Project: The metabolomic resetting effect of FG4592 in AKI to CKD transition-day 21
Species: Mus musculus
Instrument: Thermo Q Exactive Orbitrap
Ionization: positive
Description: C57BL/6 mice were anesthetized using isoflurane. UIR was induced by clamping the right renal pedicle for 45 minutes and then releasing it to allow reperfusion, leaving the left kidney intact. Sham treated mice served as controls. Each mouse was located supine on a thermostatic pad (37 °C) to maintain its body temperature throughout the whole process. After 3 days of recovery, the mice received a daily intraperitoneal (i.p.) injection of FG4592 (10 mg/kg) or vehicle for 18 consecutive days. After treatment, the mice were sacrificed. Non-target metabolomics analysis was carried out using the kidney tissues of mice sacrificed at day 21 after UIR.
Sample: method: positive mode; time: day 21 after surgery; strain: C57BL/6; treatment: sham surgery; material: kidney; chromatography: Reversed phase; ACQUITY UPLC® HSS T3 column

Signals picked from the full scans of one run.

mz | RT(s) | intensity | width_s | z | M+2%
283.1 | 754 | 4.2e5 | 10 | - | -
237.1 | 754 | 3.8e5 | 16 | - | -
185.1 | 754 | 3.7e5 | 23 | - | -
257.3 | 754 | 3.0e5 | 12 | - | -
139.1 | 754 | 2.9e5 | 76 | - | -
570.4 | 754 | 2.5e5 | 22 | - | -
211.1 | 754 | 2.2e5 | 7 | - | -
786.6 | 754 | 1.9e5 | 10 | - | -
781.5 | 754 | 1.8e5 | 9 | - | -
546.3 | 755 | 2.1e6 | 10 | 1 | 8
526.3 | 755 | 1.4e6 | 10 | 1 | -
193.2 | 755 | 1.3e6 | 9 | - | -
142.0 | 755 | 1.2e6 | 7 | - | -
159.0 | 755 | 1.1e6 | 18 | - | -
158.2 | 755 | 8.9e5 | 7 | - | -
547.3 | 755 | 6.2e5 | 9 | 1 | -
338.3 | 755 | 5.9e5 | 20 | - | -
141.1 | 755 | 5.3e5 | 15 | - | -
601.3 | 755 | 4.8e5 | 39 | - | -
153.0 | 755 | 4.1e5 | 9 | - | -
98.1 | 755 | 3.2e5 | 32 | - | -
356.4 | 755 | 2.7e5 | 25 | - | -
117.1 | 755 | 2.6e5 | 7 | - | -
135.1 | 755 | 2.2e5 | 7 | - | -
252.2 | 755 | 1.8e5 | 15 | - | -
124.1 | 755 | 1.8e5 | 21 | - | -
250.2 | 757 | 2.9e6 | 6 | - | -
288.3 | 757 | 2.0e6 | 10 | - | -
310.3 | 757 | 1.4e6 | 6 | - | -
288.3 | 757 | 1.3e6 | 9 | - | -
211.2 | 757 | 9.2e5 | 7 | 1 | -
387.3 | 757 | 7.2e5 | 4 | - | -
216.3 | 757 | 6.8e5 | 6 | 1 | -
270.3 | 757 | 4.1e5 | 6 | - | -
94.0 | 757 | 3.4e5 | 24 | - | -
522.3 | 757 | 3.1e5 | 6 | - | -
173.1 | 757 | 2.4e5 | 23 | - | -
286.3 | 758 | 3.4e6 | 6 | 1 | 19
339.2 | 758 | 3.0e6 | 9 | - | -
341.3 | 758 | 2.1e6 | 9 | - | -
211.2 | 758 | 1.3e6 | 10 | 1 | -
175.1 | 758 | 7.3e5 | 7 | 1 | -
111.1 | 758 | 6.4e5 | 7 | - | -
348.3 | 758 | 4.5e5 | 18 | - | -
187.1 | 758 | 3.4e5 | 9 | - | -
601.4 | 760 | 3.1e6 | 4 | - | -
132.1 | 760 | 2.6e6 | 9 | 1 | -
116.1 | 760 | 2.5e6 | 12 | - | -
405.3 | 760 | 2.2e6 | 6 | 1 | 23
339.2 | 760 | 2.1e6 | 6 | - | -
101.1 | 760 | 1.9e6 | 33 | - | -
791.4 | 760 | 1.9e6 | 6 | 1 | -
113.0 | 760 | 1.5e6 | 15 | - | -
989.4 | 760 | 1.2e6 | 4 | 1 | -
156.1 | 760 | 1.2e6 | 7 | 1 | -
653.3 | 760 | 1.1e6 | 6 | 1 | -
887.4 | 760 | 1.0e6 | 6 | 1 | -
142.0 | 760 | 9.5e5 | 6 | - | -
256.3 | 760 | 9.4e5 | 15 | - | -
391.3 | 760 | 8.4e5 | 83 | - | -
329.2 | 760 | 8.3e5 | 6 | - | -
327.2 | 760 | 4.9e5 | 4 | - | -
254.2 | 760 | 3.9e5 | 12 | - | -
285.2 | 760 | 3.9e5 | 7 | - | -
388.3 | 760 | 3.7e5 | 16 | - | -
128.1 | 760 | 3.6e5 | 9 | - | -
573.4 | 760 | 3.5e5 | 6 | - | -
269.2 | 760 | 3.0e5 | 9 | - | -
223.1 | 761 | 1.3e6 | 7 | - | -
114.1 | 761 | 1.1e6 | 19 | - | -
90.1 | 761 | 1.1e6 | 90 | - | -
111.0 | 761 | 1.1e6 | 6 | - | -
376.3 | 761 | 6.5e5 | 6 | - | -
130.1 | 761 | 5.9e5 | 7 | - | -
255.1 | 761 | 5.0e5 | 6 | - | -
323.1 | 761 | 4.9e5 | 4 | - | -
141.1 | 761 | 4.9e5 | 7 | - | -
224.1 | 761 | 4.4e5 | 11 | - | -
511.3 | 761 | 3.2e5 | 7 | - | -
156.1 | 761 | 3.2e5 | 50 | - | -
169.1 | 761 | 3.1e5 | 11 | - | -
115.0 | 761 | 3.1e5 | 26 | - | -
236.2 | 761 | 2.5e5 | 12 | - | -
350.2 | 761 | 2.2e5 | 9 | - | -
168.1 | 761 | 2.0e5 | 18 | - | -
297.2 | 763 | 1.6e6 | 8 | - | -
813.7 | 763 | 9.2e5 | 24 | 1 | 15
253.2 | 763 | 8.3e5 | 6 | - | -
181.1 | 763 | 6.5e5 | 6 | - | -
195.1 | 763 | 3.1e5 | 8 | - | -
172.0 | 763 | 2.3e5 | 54 | - | -
170.1 | 763 | 1.8e5 | 24 | - | -
302.3 | 764 | 2.2e6 | 8 | - | -
296.2 | 764 | 2.0e6 | 6 | - | -
295.2 | 764 | 2.0e6 | 8 | - | -
278.2 | 764 | 1.7e6 | 6 | 1 | -
268.3 | 764 | 9.4e5 | 6 | 1 | -
331.3 | 764 | 4.1e5 | 17 | - | -
237.2 | 764 | 2.5e5 | 9 | - | -
100.1 | 764 | 2.1e5 | 30 | - | -
258.3 | 766 | 2.5e6 | 6 | 1 | -
137.0 | 766 | 1.9e6 | 18 | - | -
171.1 | 766 | 1.9e6 | 14 | 1 | -
296.2 | 766 | 1.7e6 | 5 | - | -
526.3 | 766 | 1.6e6 | 12 | 1 | -
166.1 | 766 | 1.6e6 | 71 | - | -
128.1 | 766 | 9.7e5 | 33 | - | -
272.3 | 766 | 9.0e5 | 6 | - | -
180.1 | 766 | 6.2e5 | 6 | - | -
140.1 | 766 | 6.1e5 | 6 | - | -
194.1 | 766 | 4.8e5 | 12 | - | -
787.7 | 766 | 3.9e5 | 20 | - | -
139.0 | 766 | 3.0e5 | 38 | - | -
125.1 | 766 | 2.7e5 | 18 | - | -
137.1 | 766 | 2.7e5 | 17 | - | -
186.1 | 766 | 2.3e5 | 9 | - | -
134.1 | 766 | 2.1e5 | 36 | - | -
811.4 | 767 | 1.5e6 | 5 | - | -
330.3 | 767 | 1.1e6 | 8 | 1 | -
127.1 | 767 | 9.1e5 | 6 | - | -
109.1 | 767 | 8.6e5 | 6 | - | -
453.3 | 767 | 8.2e5 | 12 | - | -
435.3 | 767 | 7.4e5 | 5 | - | -
110.5 | 767 | 7.1e5 | 6 | - | -
389.3 | 767 | 4.3e5 | 9 | - | -
100.1 | 767 | 2.0e5 | 11 | - | -
127.1 | 769 | 5.4e5 | 9 | - | -
194.1 | 769 | 4.2e5 | 35 | - | -
523.3 | 769 | 4.0e5 | 10 | - | -
374.3 | 769 | 3.6e5 | 6 | - | -
153.0 | 769 | 3.5e5 | 14 | - | -
351.2 | 769 | 3.1e5 | 15 | - | -
160.1 | 769 | 2.2e5 | 12 | - | -
181.0 | 770 | 2.6e6 | 14 | - | -
326.2 | 770 | 1.2e6 | 6 | - | -
140.1 | 770 | 9.0e5 | 7 | - | -
158.1 | 770 | 4.7e5 | 58 | - | -
224.1 | 770 | 3.5e5 | 21 | - | -
779.5 | 770 | 3.3e5 | 15 | - | -
206.1 | 770 | 2.7e5 | 12 | - | -
167.0 | 770 | 2.3e5 | 14 | - | -
786.6 | 770 | 2.1e5 | 18 | - | -
295.2 | 772 | 1.5e6 | 35 | - | -
526.3 | 772 | 1.4e6 | 9 | 1 | -
90.5 | 772 | 8.2e5 | 16 | - | -
120.1 | 772 | 8.2e5 | 15 | - | -
296.6 | 772 | 5.6e5 | 12 | - | -
318.7 | 772 | 5.3e5 | 12 | - | -
534.3 | 772 | 4.5e5 | 13 | - | -
200.0 | 772 | 4.1e5 | 83 | - | -
174.2 | 772 | 2.5e5 | 9 | - | -
112.5 | 772 | 2.2e5 | 7 | - | -
132.1 | 773 | 2.2e6 | 11 | - | -
526.3 | 773 | 1.7e6 | 12 | 1 | -
296.1 | 773 | 1.6e6 | 13 | - | -
330.3 | 773 | 1.5e6 | 10 | - | -
185.0 | 773 | 1.5e6 | 9 | - | -
136.1 | 773 | 1.1e6 | 6 | - | -
270.3 | 773 | 9.1e5 | 6 | - | -
199.2 | 773 | 9.0e5 | 15 | - | -
132.0 | 773 | 7.8e5 | 20 | - | -
991.7 | 773 | 5.7e5 | 9 | 1 | -
496.4 | 773 | 5.2e5 | 15 | - | -
496.4 | 773 | 5.2e5 | 9 | - | -
506.4 | 773 | 4.0e5 | 10 | - | -
307.1 | 773 | 3.2e5 | 13 | - | -
440.3 | 773 | 2.7e5 | 18 | - | -
468.3 | 773 | 2.6e5 | 10 | - | -
598.3 | 773 | 2.3e5 | 12 | - | -
153.1 | 773 | 2.0e5 | 21 | - | -
522.4 | 775 | 3.2e6 | 15 | 1 | -
464.3 | 775 | 1.5e6 | 24 | 1 | -
304.3 | 775 | 1.4e6 | 6 | - | -
317.7 | 775 | 1.2e6 | 13 | - | -
286.3 | 775 | 1.2e6 | 6 | - | -
255.2 | 775 | 8.6e5 | 7 | - | -
112.5 | 775 | 4.9e5 | 28 | - | -
316.7 | 775 | 3.8e5 | 11 | - | -
130.5 | 775 | 3.5e5 | 57 | - | -
119.1 | 775 | 2.9e5 | 12 | - | -
183.1 | 775 | 2.6e5 | 27 | - | -
124.1 | 775 | 2.0e5 | 12 | - | -
258.3 | 776 | 2.5e6 | 9 | - | -
368.3 | 776 | 2.3e6 | 6 | 1 | -
434.4 | 776 | 1.3e6 | 5 | - | -
306.2 | 776 | 8.0e5 | 15 | - | -
179.1 | 776 | 3.4e5 | 5 | - | -
167.0 | 776 | 3.2e5 | 13 | - | -
167.1 | 776 | 2.4e5 | 43 | - | -
152.1 | 776 | 2.2e5 | 21 | - | -
116.5 | 776 | 2.0e5 | 36 | - | -
196.0 | 778 | 1.5e6 | 209 | - | -
262.3 | 778 | 8.8e5 | 8 | - | -
401.4 | 778 | 6.6e5 | 6 | - | -
140.1 | 778 | 5.5e5 | 8 | - | -
138.1 | 778 | 3.7e5 | 24 | - | -
122.1 | 778 | 2.7e5 | 43 | - | -
302.3 | 779 | 2.0e6 | 8 | - | -
171.1 | 779 | 1.8e6 | 12 | 1 | -
159.0 | 779 | 1.6e6 | 77 | 1 | -
